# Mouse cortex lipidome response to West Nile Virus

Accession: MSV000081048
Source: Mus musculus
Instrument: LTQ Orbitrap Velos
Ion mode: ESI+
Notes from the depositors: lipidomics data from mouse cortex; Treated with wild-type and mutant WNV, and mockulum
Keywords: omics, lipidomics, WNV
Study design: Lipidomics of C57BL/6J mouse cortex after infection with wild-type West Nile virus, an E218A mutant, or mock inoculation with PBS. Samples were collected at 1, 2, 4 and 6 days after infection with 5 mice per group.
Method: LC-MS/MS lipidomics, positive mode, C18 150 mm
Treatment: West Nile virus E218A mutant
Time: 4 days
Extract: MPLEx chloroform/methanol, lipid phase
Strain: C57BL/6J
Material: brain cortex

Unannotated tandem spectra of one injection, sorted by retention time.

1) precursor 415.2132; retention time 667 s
129.0097=2
147.0524=2
232.9583=51
397.1268=100
398.1443=2

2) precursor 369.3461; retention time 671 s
106.8628=3
123.8322=2
136.1175=2
148.0853=2
222.2829=2
227.0459=15
233.0781=2
266.7652=3
313.1212=5
319.8501=3
327.0771=100
328.0807=10
364.1284=2
369.3497=11

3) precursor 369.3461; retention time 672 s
227.1096=22
257.1410=8
259.3072=7
267.2522=10
270.2651=6
278.2289=15
280.2393=23
281.1831=9
288.3318=6
296.2827=16
299.2826=6
309.0582=17
311.1605=9
312.1978=6
313.1008=100
323.2061=6
324.1837=43
325.0103=6
326.9996=93
333.0660=19
351.2258=70
352.2338=19

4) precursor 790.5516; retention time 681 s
175.0641=4
233.1817=12
291.1776=10
349.2927=6
407.3548=13
425.2965=5
465.1384=4
483.6755=5
534.6254=3
541.4913=4
581.3993=4
605.5165=99
628.3702=3
649.6793=7
671.2906=4
692.5795=3
698.0427=3
731.1863=3
734.1047=4
747.4752=12
772.5559=6
773.5457=100

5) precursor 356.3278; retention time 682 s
129.0918=6
195.0645=6
199.1185=6
255.1629=10
256.1540=14
263.3151=8
265.3106=10
267.0565=12
267.7952=6
270.1645=9
270.9001=18
283.1455=5
292.1797=12
293.2640=12
296.2205=10
297.9633=8
300.1370=10
310.2608=23
311.2904=100
313.2158=6
338.3163=54
339.1211=27

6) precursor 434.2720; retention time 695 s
141.9289=3
208.0144=7
210.1823=7
225.0134=3
227.1689=6
229.1693=8
293.2924=2
350.2420=7
351.1682=37
416.2593=21
417.2121=100
418.0771=2

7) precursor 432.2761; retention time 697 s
140.0848=2
206.0553=4
207.0054=3
210.1250=5
211.0143=8
227.2173=4
228.2680=4
229.2048=4
230.2208=4
318.8851=5
320.9222=33
322.9071=23
349.2099=14
350.2196=37
376.9744=2
415.3674=18
416.2712=100

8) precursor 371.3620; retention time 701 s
111.0439=2
116.9676=3
175.0151=42
195.0357=7
229.0620=2
231.0774=20
259.0725=19
315.1348=100

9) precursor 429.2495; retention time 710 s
98.9841=100
149.0446=6
208.9525=46
233.0831=4
318.9210=7
341.0164=7
359.0274=13

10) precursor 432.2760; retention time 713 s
139.9424=3
170.0356=2
205.9994=6
210.1029=7
223.0175=3
227.1731=7
229.1805=7
293.2686=3
349.1621=42
415.2242=100

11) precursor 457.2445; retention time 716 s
156.1527=37
157.1174=27
233.2005=13
235.1669=6
250.0748=8
275.2028=10
313.2442=6
327.1019=8
361.3924=14
372.0999=13
374.1994=11
383.3647=6
394.3389=8
397.3736=7
399.3307=15
412.1023=36
413.1456=5
421.3072=7
425.3908=25
439.2438=100
440.4176=56
449.0121=11

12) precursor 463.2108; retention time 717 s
128.9533=100
164.9208=32
170.0975=10
225.8367=9
233.0822=17
260.8493=8
269.8265=10
304.2393=9
328.2072=10
350.0536=9
403.1056=9
415.0038=9
449.1660=9

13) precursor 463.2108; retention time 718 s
161.1600=4
164.9637=11
233.0422=5
286.2001=4
318.2383=4
359.1353=4
365.1020=5
373.2412=4
378.1792=11
400.3287=22
403.2436=6
407.2079=15
413.3535=4
417.2402=19
418.2971=13
419.2377=5
427.4298=5
428.3080=5
431.4063=6
445.3192=23
446.1515=100
446.9784=10

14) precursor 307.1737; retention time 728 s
71.0212=2
151.1855=3
170.0459=5
189.1925=2
206.1920=5
208.0484=10
224.1606=24
247.1328=8
261.2001=4
262.1474=2
263.0769=4
271.2051=3
275.2228=3
289.2243=27
290.2076=100

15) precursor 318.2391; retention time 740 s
104.0907=6
110.1398=9
127.9896=9
174.1427=4
187.0104=5
194.1971=6
200.9530=6
208.9947=10
217.2324=6
221.1903=8
229.0631=7
232.8998=13
235.0769=14
258.2648=7
259.2450=5
260.9364=10
272.2749=8
282.9927=17
286.1630=14
300.2011=73
301.1244=100
302.1279=20

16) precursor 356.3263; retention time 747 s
103.0803=6
169.1725=6
198.0306=9
238.2475=6
255.1383=9
268.1217=12
270.9496=20
279.1666=6
280.1533=7
283.2377=6
292.9087=10
296.2141=28
300.2538=6
311.3080=100
314.1647=6
318.3064=41
320.1494=8
324.2051=18
338.3102=36
339.2044=24
340.0039=10
356.3307=31

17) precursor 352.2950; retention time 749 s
95.0852=12
128.9527=27
167.0308=10
186.8011=8
193.0637=35
194.0675=69
222.1000=12
234.0611=15
260.0790=19
270.2415=45
277.0854=33
278.0886=100
282.1582=40
294.7098=10
301.2223=10

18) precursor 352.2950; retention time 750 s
97.0797=4
155.0527=3
190.1875=3
208.1882=3
209.1664=6
221.0894=3
236.1688=7
240.1758=4
243.2330=4
266.9527=5
277.0025=25
278.1109=100
280.2924=40
286.1020=7
289.0810=21
294.3343=26
295.7313=6
307.3262=25
308.1924=3
316.3577=6
334.3391=70
335.3169=26

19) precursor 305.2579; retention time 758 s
123.0633=4
137.0131=2
150.1915=3
166.1162=3
170.1594=3
184.1189=2
206.0378=20
207.0952=3
222.0831=16
223.1585=4
245.1825=8
247.1933=4
259.2567=8
260.1942=5
261.0955=4
262.9159=2
268.1849=2
269.2489=5
270.0642=3
277.2074=5
287.1579=46
288.1370=100

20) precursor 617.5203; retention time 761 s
90.0987=4
99.0797=5
128.9536=8
133.0856=6
155.1030=4
170.8383=4
190.2122=4
283.9568=4
285.7929=4
287.8281=4
302.2309=12
320.2427=100
326.2241=4
327.0140=4
338.2588=5
420.9340=5
450.1183=4
581.4865=64
596.0848=4
599.4985=25

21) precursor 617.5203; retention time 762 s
297.9304=2
302.3433=4
320.2599=27
355.3259=3
383.3942=2
444.3678=2
513.5401=2
515.2952=2
528.6229=3
533.2146=2
557.3302=4
572.4705=3
573.2766=3
581.5232=82
582.2388=4
590.0738=2
599.5349=100
600.5630=54
608.7627=3
615.4420=2

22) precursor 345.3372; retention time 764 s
245.1122=2
246.1742=3
256.2619=2
281.1976=13
282.2213=100
282.9250=2
298.1897=5
299.2231=3
313.2948=7
315.2151=2
317.3432=2
327.2808=10
328.3045=6

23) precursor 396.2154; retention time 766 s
193.0642=18
233.0590=3
249.0898=2
259.0745=5
277.0851=100
295.0961=3
318.2094=22
336.2202=8
378.2304=18

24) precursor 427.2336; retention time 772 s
111.0503=3
128.9511=17
141.1269=3
269.1456=100
287.1952=23
315.2033=3
342.2143=32
409.2469=7

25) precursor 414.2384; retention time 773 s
181.0709=5
214.1851=7
237.2036=6
255.2968=5
256.2394=10
269.2790=5
270.1700=11
313.2044=8
336.2653=47
339.3661=5
341.3464=5
351.3238=29
352.2290=42
354.1788=38
357.1785=6
368.3824=12
369.2441=53
382.4071=6
396.1780=100
397.1947=30
405.7712=6
412.3092=6

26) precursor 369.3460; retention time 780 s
95.0849=4
128.9536=6
181.0257=10
310.2722=3
312.0774=2
327.0772=100
369.3502=11

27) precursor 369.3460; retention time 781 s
175.0902=3
233.2229=3
239.1702=3
243.2115=2
281.1126=7
292.1571=3
293.2398=2
295.0656=3
296.2002=100
313.1008=12
324.1041=67
325.0733=3
327.0475=35
328.0564=5
341.2905=3
351.2573=31

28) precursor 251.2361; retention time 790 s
93.0695=8
95.0854=43
97.1009=8
107.0855=7
109.1010=26
121.1009=19
123.0811=5
123.1166=14
135.1165=24
141.1269=14
149.1318=7
151.1479=13
153.0702=8
153.1273=53
163.1468=5
169.1584=100
191.1426=5
191.1798=8
223.9771=12
233.1899=11
233.2263=20
241.9874=31

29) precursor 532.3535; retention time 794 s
319.1090=5
375.1712=100
431.2339=78
487.2963=28
532.3543=5

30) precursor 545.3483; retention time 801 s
230.9752=7
438.9841=16
445.0839=20
447.2576=36
459.5187=20
460.7058=10
464.2630=11
471.2944=11
472.2996=7
481.3454=12
482.3698=20
483.2468=23
484.2471=10
487.3659=12
489.2615=9
501.0340=8
509.4211=10
524.3669=8
527.1608=100
528.1381=51
535.9700=41
536.6384=12

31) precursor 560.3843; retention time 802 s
177.0670=2
277.2606=3
315.2108=4
321.1656=8
403.1995=18
435.3990=5
471.4415=2
487.2768=6
497.3804=3
500.0160=2
502.2612=3
515.4006=100
516.4033=2
524.2572=3
541.5160=4
542.3461=16
543.4476=8

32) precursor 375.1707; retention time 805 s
263.0465=48
319.1091=100
375.1715=55

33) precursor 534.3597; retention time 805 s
320.1096=2
375.1732=12
376.1745=67
377.1773=100
431.2303=4
432.2366=43
433.2403=98
488.2993=5
489.3026=46
534.3573=8

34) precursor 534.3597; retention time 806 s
432.2385=9
433.2119=17
488.2975=19
489.2880=100
489.9622=4

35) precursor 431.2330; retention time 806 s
98.9841=100
208.9524=20
210.9500=10
233.0837=4
263.0461=10
319.1086=55
375.1709=92
431.2358=3

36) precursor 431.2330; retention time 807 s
208.8971=3
318.9101=19
320.9062=41
342.9839=2
375.1202=100
413.2629=2

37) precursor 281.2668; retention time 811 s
85.0914=4
109.0054=5
123.0876=13
126.0657=5
142.9804=5
171.9536=14
205.1004=13
207.1068=11
208.9046=4
219.2612=16
226.0891=8
236.8424=24
246.2509=8
247.2728=80
253.1266=3
264.2140=100
265.2135=90

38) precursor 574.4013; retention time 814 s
254.9548=7
297.2394=11
385.3492=7
389.2891=48
400.3409=7
417.1558=7
431.1664=22
475.7760=9
485.3119=16
487.4082=66
489.1974=9
493.4433=11
511.3695=15
516.2532=84
516.9335=12
529.3973=100
534.2333=30
538.3764=11
551.8883=13
556.3319=61
557.2439=12
565.0502=19

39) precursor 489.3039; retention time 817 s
128.9529=3
133.0857=4
165.0909=2
319.1090=5
320.1120=15
321.1153=15
375.1714=10
376.1746=66
377.1774=100
432.2370=3
433.2408=16

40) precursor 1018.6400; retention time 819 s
100.0118=5
132.8930=6
157.8799=5
308.2463=6
531.2596=97
532.2626=100
695.5593=6
725.7878=5
767.9056=5
1012.6611=5

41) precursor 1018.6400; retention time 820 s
510.3445=3
531.3574=100
532.2675=66
533.5299=4
718.1670=3
721.4917=4
734.3920=3
891.4722=4
892.6360=3
905.2418=3
933.3558=9
944.5552=3
946.6508=3
955.4653=3
956.2960=4
958.5487=4
968.4320=5
971.2256=3
982.4473=3
1000.5696=12
1001.8556=3
1009.6479=5

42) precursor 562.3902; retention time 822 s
278.1979=21
287.1863=14
304.2802=15
346.1911=16
395.1692=17
400.3684=22
405.2599=51
408.3050=14
462.3741=25
477.1285=27
487.3209=62
489.4385=18
490.3344=15
496.4678=18
499.2016=48
502.4341=17
516.2907=41
517.2739=100
518.0383=17
530.5027=23
544.4021=83
545.3454=22

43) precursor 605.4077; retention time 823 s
135.1454=3
153.0347=4
165.1501=2
265.2129=22
319.3115=3
321.3019=3
510.2805=2
531.7161=3
545.2903=6
546.5753=21
547.3940=100
548.4442=2
560.7627=7
586.8478=3
587.5850=5
588.4139=3

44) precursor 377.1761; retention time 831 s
263.0463=11
264.0496=41
265.0518=55
319.1075=3
320.1122=36
321.1149=100
377.1772=45

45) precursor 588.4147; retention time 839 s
187.1626=10
341.2150=11
444.2612=10
489.6504=20
490.5572=13
497.4142=13
498.4455=20
503.0529=18
507.7837=10
525.4911=18
531.3130=96
532.0818=10
543.3312=40
546.4704=11
547.2798=10
548.2441=27
549.2772=9
552.2384=24
553.1483=61
566.0646=14
570.3007=100
571.3337=100

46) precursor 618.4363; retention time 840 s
209.1402=3
250.8937=3
291.1961=12
335.2870=4
407.2817=3
422.0222=3
447.2947=6
454.3643=3
484.0590=3
485.2760=5
498.2147=4
531.2448=9
532.4176=4
533.2784=13
555.3442=6
559.3946=19
562.2740=5
573.4045=100
574.1765=5
600.2949=19
600.9990=6
609.6382=12

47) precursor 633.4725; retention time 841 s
165.1525=4
238.0221=5
267.2540=4
275.1950=5
293.2441=12
318.1783=4
349.2878=8
449.0289=5
531.3961=5
535.5457=5
548.2446=6
553.3105=4
559.4655=11
560.1293=4
570.7316=5
573.3063=4
574.2090=6
588.3256=100
589.2782=5
615.3115=33
616.3365=5
621.2119=5

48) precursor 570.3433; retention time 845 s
104.1069=5
184.0730=100
185.0767=32
186.0773=20
552.3326=2
570.3446=3

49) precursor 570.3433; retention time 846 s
184.0191=56
185.0186=22
186.0397=13
385.2657=4
514.3629=5
551.3520=8
552.3303=100
553.1880=4

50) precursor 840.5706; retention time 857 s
208.0143=4
311.0356=2
574.3896=2
633.6359=8
652.5210=3
655.6458=100
720.6001=4
742.7181=11
753.3319=16
755.3021=3
781.6121=3
795.5359=2
822.4360=2
823.3523=3

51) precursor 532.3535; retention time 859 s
319.1120=3
320.1107=3
375.1710=49
376.1743=100
431.2335=24
432.2369=95
487.2957=3
488.2995=39

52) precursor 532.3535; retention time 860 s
431.1932=5
432.1927=20
487.4285=14
488.3037=100

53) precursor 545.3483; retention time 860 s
135.0788=29
184.1999=41
223.0438=17
243.2408=17
284.2977=6
292.3577=6
354.9943=10
356.3598=15
369.4008=11
387.1251=18
447.8773=40
482.5632=12
483.3044=3
500.5994=7
501.5971=6
502.4683=7
509.1315=45
510.4453=11
526.2135=70
527.5811=100
528.4938=44

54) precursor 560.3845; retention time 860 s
121.0976=10
128.9406=6
215.2063=7
318.2795=8
383.6976=26
388.8002=8
393.1418=10
427.4525=9
430.3546=10
435.7847=22
444.2130=12
475.3799=14
479.4955=24
486.3919=7
487.4505=11
497.2279=20
503.9785=6
507.3855=24
513.5475=10
515.3634=100
542.3019=30
543.2729=55

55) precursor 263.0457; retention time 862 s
95.0636=7
110.0629=4
135.0574=2
139.0223=7
162.1573=14
165.1631=9
173.0702=14
175.1966=5
177.1952=8
179.0317=3
183.0298=13
189.1978=4
203.0286=31
207.2496=4
219.1432=6
227.2585=2
235.1889=6
244.2967=13
245.1907=100

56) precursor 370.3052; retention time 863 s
98.9915=6
109.1016=11
112.0751=8
128.9542=8
181.9119=6
182.1175=40
234.9881=6
255.1351=5
261.0772=7
262.2160=43
277.2163=15
290.2111=64
306.6910=6
327.0769=17
328.0805=100
342.9269=6
370.3001=9

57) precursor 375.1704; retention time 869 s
263.0462=47
319.1088=100
375.1711=54

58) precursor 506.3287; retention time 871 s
106.0899=2
140.0879=2
220.1362=2
222.8442=2
263.0341=3
319.1085=3
320.1134=5
321.1146=9
375.1707=10
376.1744=61
377.1772=100
431.2180=3
432.2350=14
433.2402=44
489.3043=8

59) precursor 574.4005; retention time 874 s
291.2615=5
296.2149=6
317.2797=9
335.2911=10
375.0270=5
389.3187=31
403.1923=8
462.2454=6
469.3130=5
487.2791=25
527.4640=5
528.6119=7
529.3643=100
530.0284=5
532.1956=5
534.4903=10
539.9019=7
542.1845=8
544.3758=6
556.2845=13
565.2957=5
574.4083=31

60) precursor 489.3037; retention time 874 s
319.1070=4
320.1118=13
321.1149=16
375.1715=9
376.1744=60
377.1774=100
431.2180=2
432.2352=4
433.2406=14
